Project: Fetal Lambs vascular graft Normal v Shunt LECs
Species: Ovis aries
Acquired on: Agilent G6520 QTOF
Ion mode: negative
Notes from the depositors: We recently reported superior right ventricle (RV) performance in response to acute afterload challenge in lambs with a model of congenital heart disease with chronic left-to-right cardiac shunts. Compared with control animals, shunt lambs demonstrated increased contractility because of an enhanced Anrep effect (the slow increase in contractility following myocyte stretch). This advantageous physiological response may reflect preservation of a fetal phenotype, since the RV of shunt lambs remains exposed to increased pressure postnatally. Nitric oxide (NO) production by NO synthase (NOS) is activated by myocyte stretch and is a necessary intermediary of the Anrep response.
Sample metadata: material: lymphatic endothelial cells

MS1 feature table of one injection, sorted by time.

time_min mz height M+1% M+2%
1.32 254.900 1.8e3 - -
1.34 194.880 1.7e3 - -
1.41 235.009 3.6e3 - -
1.47 325.185 1.8e3 - -
1.51 256.898 1.4e3 - -
1.52 410.855 1.7e3 36 -
1.56 187.009 1.6e3 - -
1.56 305.218 1.6e3 - -
1.56 280.235 1.6e3 - -
1.57 202.986 1.4e3 - -
1.59 247.061 1.8e3 - -
1.59 978.978 1.6e3 - -
1.67 244.967 3.5e3 - -
1.67 194.877 1.9e3 - -
1.67 201.112 1.5e3 - -
1.69 227.201 1.9e3 - -
1.69 194.880 1.9e3 - -
1.69 994.031 1.4e3 - -
1.71 235.182 1.7e3 - -
1.71 350.308 1.7e3 - -
1.72 304.989 1.8e3 - -
1.74 121.034 1.6e3 - -
1.74 866.585 1.5e3 61 -
1.74 412.847 1.4e3 - -
1.76 818.581 2.5e3 52 90
1.76 868.588 2.3e3 52 60
1.76 844.591 1.5e3 74 -
1.77 706.994 1.5e3 - -
1.79 792.564 1.7e3 - -
1.81 192.994 3.0e3 - -
1.82 761.578 4.0e3 43 -
1.82 763.565 3.3e3 66 24
1.82 247.058 1.8e3 - -
1.82 540.326 1.4e3 - -
1.84 747.561 2.4e3 41 -
1.89 147.068 1.6e3 - -
1.89 334.895 1.5e3 - -
1.91 263.097 5.5e3 18 -
1.91 294.903 3.6e3 - -
1.91 136.872 1.5e3 - -
